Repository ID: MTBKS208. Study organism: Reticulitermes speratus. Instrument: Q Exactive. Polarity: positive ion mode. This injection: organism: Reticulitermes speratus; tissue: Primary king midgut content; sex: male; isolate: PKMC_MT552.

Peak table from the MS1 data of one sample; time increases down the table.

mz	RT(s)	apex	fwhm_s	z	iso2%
296.9710	346	2.1e4	36	-	-
323.9318	348	2.3e4	36	-	-
311.0132	350	4.3e4	412	-	-
452.3222	355	4.2e4	12	-	-
265.2161	355	3.6e4	12	-	-
272.2584	355	2.2e4	10	-	-
434.9127	357	2.5e4	39	-	-
343.1736	357	2.3e4	24	-	-
512.7953	357	2.2e4	30	-	-
375.8978	357	2.2e4	71	-	-
342.9674	357	2.1e4	45	-	-
278.2479	361	8.4e4	11	-	-
304.2663	364	4.3e4	26	-	-
483.7923	364	2.6e4	67	-	-
327.9534	364	2.1e4	43	-	-
350.9462	366	2.1e4	14	-	-
324.2531	368	5.8e4	10	-	-
227.0162	368	3.2e4	260	-	-
289.2161	368	2.7e4	16	-	-
316.0020	368	2.6e4	50	-	-
465.1445	368	2.5e4	32	-	-
541.2690	371	2.8e4	69	-	-
290.9702	371	2.0e4	217	-	-
249.1849	373	5.6e4	12	-	-
370.2588	373	2.9e4	10	-	-
294.2428	375	5.9e4	12	-	-
476.3068	375	3.6e4	43	-	-
450.8256	375	2.3e4	62	-	-
463.8707	375	2.3e4	20	-	-
304.2654	378	4.1e4	46	-	-
335.2217	382	2.1e4	75	-	-
468.8451	392	2.2e4	45	-	-
278.2478	394	3.7e4	8	-	-
472.8044	394	2.4e4	25	-	-
403.8191	394	2.2e4	95	-	-
784.4909	394	2.0e4	55	-	-
246.9460	396	3.0e4	33	-	-
512.3308	396	2.5e4	35	-	-
280.2635	398	7.3e4	9	-	-
359.8905	398	4.0e4	107	-	-
